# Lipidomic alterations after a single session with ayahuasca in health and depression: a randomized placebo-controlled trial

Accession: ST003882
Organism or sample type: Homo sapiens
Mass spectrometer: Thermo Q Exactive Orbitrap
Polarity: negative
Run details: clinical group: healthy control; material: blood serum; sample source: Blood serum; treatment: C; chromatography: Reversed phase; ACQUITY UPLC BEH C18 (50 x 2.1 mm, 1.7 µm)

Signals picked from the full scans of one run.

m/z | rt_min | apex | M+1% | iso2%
341.270 | 12.04 | 3.9e5 | - | -
173.082 | 12.04 | 3.5e5 | - | -
401.254 | 12.04 | 2.8e5 | - | -
117.056 | 12.04 | 2.4e5 | - | -
353.199 | 12.04 | 2.3e5 | - | -
489.192 | 12.04 | 2.3e5 | - | -
501.307 | 12.04 | 2.3e5 | - | -
349.142 | 12.04 | 2.2e5 | - | -
387.275 | 12.04 | 2.2e5 | - | -
281.174 | 12.04 | 2.1e5 | - | -
275.114 | 12.04 | 2.0e5 | - | -
257.212 | 12.05 | 3.8e5 | - | -
321.111 | 12.05 | 2.9e5 | - | -
279.164 | 12.05 | 2.4e5 | - | -
211.059 | 12.05 | 1.6e5 | - | -
229.144 | 12.06 | 4.1e5 | - | -
327.145 | 12.06 | 3.5e5 | - | -
269.176 | 12.06 | 3.5e5 | - | -
319.176 | 12.06 | 3.4e5 | - | -
229.181 | 12.06 | 3.2e5 | - | -
353.306 | 12.06 | 2.9e5 | - | -
267.124 | 12.06 | 2.6e5 | - | -
465.431 | 12.07 | 4.7e5 | - | -
687.572 | 12.07 | 4.1e5 | - | -
215.165 | 12.07 | 3.8e5 | - | -
494.224 | 12.07 | 3.1e5 | - | -
661.548 | 12.07 | 3.1e5 | - | -
450.198 | 12.07 | 2.8e5 | - | -
509.351 | 12.07 | 2.7e5 | - | -
355.176 | 12.07 | 2.6e5 | - | -
371.280 | 12.07 | 2.4e5 | - | -
591.280 | 12.07 | 2.2e5 | - | -
381.132 | 12.07 | 1.8e5 | - | -
193.962 | 12.07 | 1.8e5 | - | -
287.223 | 12.07 | 1.7e5 | - | -
353.270 | 12.07 | 1.7e5 | - | -
347.171 | 12.09 | 3.7e5 | - | -
270.252 | 12.09 | 3.6e5 | - | -
367.285 | 12.09 | 3.0e5 | - | -
101.061 | 12.09 | 2.7e5 | - | -
145.087 | 12.09 | 2.5e5 | - | -
475.175 | 12.09 | 2.1e5 | - | -
111.045 | 12.09 | 2.0e5 | - | -
269.103 | 12.09 | 2.0e5 | - | -
427.234 | 12.09 | 2.0e5 | - | -
283.155 | 12.10 | 4.1e5 | - | -
155.108 | 12.10 | 4.0e5 | - | -
212.129 | 12.10 | 4.0e5 | - | -
323.221 | 12.10 | 3.7e5 | - | -
375.239 | 12.10 | 3.4e5 | - | -
431.265 | 12.10 | 2.6e5 | - | -
357.156 | 12.10 | 2.5e5 | - | -
418.216 | 12.10 | 2.5e5 | - | -
112.077 | 12.10 | 2.4e5 | - | -
536.272 | 12.10 | 1.9e5 | - | -
329.233 | 12.11 | 3.5e5 | - | -
296.066 | 12.11 | 3.3e5 | - | -
139.076 | 12.11 | 2.8e5 | - | -
126.905 | 12.11 | 2.8e5 | - | -
531.282 | 12.11 | 2.6e5 | - | -
391.234 | 12.11 | 2.2e5 | - | -
261.171 | 12.11 | 1.8e5 | - | -
216.992 | 12.12 | 3.2e5 | - | -
125.043 | 12.12 | 2.8e5 | - | -
396.147 | 12.12 | 2.5e5 | - | -
341.306 | 12.12 | 2.3e5 | - | -
135.045 | 12.12 | 2.3e5 | - | -
341.206 | 12.12 | 2.0e5 | - | -
399.275 | 12.12 | 2.0e5 | - | -
389.218 | 12.13 | 4.1e5 | - | -
287.114 | 12.13 | 3.7e5 | - | -
187.134 | 12.13 | 3.6e5 | - | -
299.223 | 12.13 | 3.4e5 | - | -
329.197 | 12.13 | 3.0e5 | - | -
397.332 | 12.13 | 2.8e5 | - | -
355.153 | 12.13 | 2.2e5 | - | -
515.323 | 12.13 | 2.1e5 | - | -
343.249 | 12.13 | 2.1e5 | - | -
197.118 | 12.13 | 2.1e5 | - | -
228.041 | 12.13 | 1.8e5 | - | -
127.040 | 12.14 | 2.8e5 | - | -
501.271 | 12.14 | 2.7e5 | - | -
287.994 | 12.14 | 2.5e5 | - | -
297.207 | 12.14 | 2.2e5 | - | -
621.002 | 12.14 | 2.1e5 | - | -
151.076 | 12.14 | 2.0e5 | - | -
129.031 | 12.14 | 1.7e5 | - | -
163.077 | 12.14 | 1.7e5 | - | -
375.179 | 12.14 | 1.6e5 | - | -
429.213 | 12.16 | 4.0e5 | - | -
453.395 | 12.16 | 3.4e5 | - | -
447.224 | 12.16 | 3.4e5 | - | -
305.176 | 12.16 | 3.2e5 | - | -
311.150 | 12.16 | 2.7e5 | - | -
267.233 | 12.16 | 2.4e5 | - | -
431.192 | 12.16 | 2.2e5 | - | -
377.182 | 12.16 | 1.9e5 | - | -
153.023 | 12.16 | 1.9e5 | - | -
126.092 | 12.16 | 1.7e5 | - | -
433.208 | 12.17 | 4.1e5 | - | -
303.181 | 12.17 | 4.1e5 | - | -
429.250 | 12.17 | 3.9e5 | - | -
313.275 | 12.17 | 2.2e5 | - | -
450.198 | 12.17 | 2.0e5 | - | -
439.379 | 12.17 | 2.0e5 | - | -
150.002 | 12.17 | 1.9e5 | - | -
469.158 | 12.17 | 1.7e5 | - | -
257.176 | 12.18 | 3.2e5 | - | -
186.031 | 12.18 | 2.6e5 | - | -
351.252 | 12.18 | 2.2e5 | - | -
128.035 | 12.18 | 1.9e5 | - | -
271.155 | 12.19 | 2.9e5 | - | -
217.013 | 12.19 | 2.8e5 | - | -
245.176 | 12.19 | 2.5e5 | - | -
523.256 | 12.19 | 2.1e5 | - | -
261.171 | 12.19 | 2.0e5 | - | -
361.223 | 12.20 | 4.4e5 | - | -
301.129 | 12.20 | 3.9e5 | - | -
389.290 | 12.20 | 2.4e5 | - | -
369.265 | 12.20 | 2.1e5 | - | -
285.135 | 12.22 | 3.9e5 | - | -
417.323 | 12.22 | 3.8e5 | - | -
313.239 | 12.22 | 3.7e5 | - | -
153.092 | 12.22 | 3.3e5 | - | -
208.016 | 12.22 | 2.9e5 | - | -
311.259 | 12.22 | 2.8e5 | - | -
261.134 | 12.22 | 2.7e5 | - | -
443.045 | 12.22 | 2.6e5 | - | -
475.291 | 12.22 | 2.6e5 | - | -
141.023 | 12.22 | 2.5e5 | - | -
277.129 | 12.22 | 2.5e5 | - | -
280.041 | 12.22 | 1.8e5 | - | -
436.183 | 12.22 | 1.8e5 | - | -
229.038 | 12.22 | 1.6e5 | - | -
317.037 | 12.22 | 1.6e5 | - | -
287.150 | 12.23 | 3.4e5 | - | -
198.114 | 12.23 | 3.3e5 | - | -
317.124 | 12.23 | 2.7e5 | - | -
385.260 | 12.23 | 2.6e5 | - | -
445.208 | 12.23 | 2.5e5 | - | -
315.254 | 12.23 | 2.5e5 | - | -
467.374 | 12.23 | 2.3e5 | - | -
366.993 | 12.23 | 2.2e5 | - | -
353.173 | 12.23 | 2.2e5 | - | -
173.004 | 12.23 | 2.1e5 | - | -
309.153 | 12.23 | 1.7e5 | - | -
306.026 | 12.23 | 1.6e5 | - | -
359.208 | 12.24 | 4.7e5 | - | -
287.187 | 12.24 | 3.7e5 | - | -
243.196 | 12.24 | 2.3e5 | - | -
193.087 | 12.24 | 2.2e5 | - | -
100.934 | 12.24 | 2.1e5 | - | -
211.059 | 12.24 | 1.9e5 | - | -
413.291 | 12.24 | 1.8e5 | - | -
328.258 | 12.24 | 1.7e5 | - | -
281.140 | 12.24 | 1.6e5 | - | -
519.149 | 12.25 | 3.2e5 | - | -
381.168 | 12.25 | 3.1e5 | - | -
547.312 | 12.25 | 2.8e5 | - | -
197.082 | 12.25 | 2.6e5 | - | -
401.254 | 12.25 | 2.5e5 | - | -
287.045 | 12.25 | 2.3e5 | - | -
339.158 | 12.25 | 1.9e5 | - | -
149.061 | 12.27 | 2.6e5 | - | -
396.147 | 12.27 | 2.4e5 | - | -
214.109 | 12.28 | 2.6e5 | - | -
487.255 | 12.28 | 2.1e5 | - | -
395.184 | 12.28 | 1.7e5 | - | -
178.124 | 12.29 | 4.4e5 | - | -
166.087 | 12.29 | 2.4e5 | - | -
194.989 | 12.29 | 1.9e5 | - | -
457.999 | 12.29 | 1.9e5 | - | -
299.113 | 12.29 | 1.8e5 | - | -
508.240 | 12.29 | 1.7e5 | - | -
385.187 | 12.30 | 3.0e5 | - | -
145.087 | 12.30 | 2.3e5 | - | -
117.056 | 12.30 | 2.2e5 | - | -
452.214 | 12.30 | 2.2e5 | - | -
469.158 | 12.30 | 2.0e5 | - | -
423.179 | 12.31 | 3.0e5 | - | -
367.153 | 12.33 | 3.6e5 | - | -
217.014 | 12.33 | 3.2e5 | - | -
141.023 | 12.33 | 2.3e5 | - | -
523.021 | 12.33 | 1.8e5 | - | -
266.152 | 12.34 | 3.5e5 | - | -
351.122 | 12.34 | 3.4e5 | - | -
387.166 | 12.34 | 3.2e5 | - | -
203.093 | 12.34 | 2.5e5 | - | -
461.276 | 12.34 | 2.3e5 | - | -
269.103 | 12.34 | 2.3e5 | - | -
509.355 | 12.34 | 2.2e5 | - | -
170.911 | 12.34 | 2.1e5 | - | -
168.030 | 12.34 | 1.7e5 | - | -
391.234 | 12.35 | 2.3e5 | - | -
473.279 | 12.36 | 3.9e5 | - | -
475.174 | 12.36 | 2.1e5 | - | -
111.045 | 12.36 | 1.9e5 | - | -
369.168 | 12.36 | 1.6e5 | - | -
216.992 | 12.37 | 3.1e5 | - | -
165.067 | 12.37 | 2.6e5 | - | -
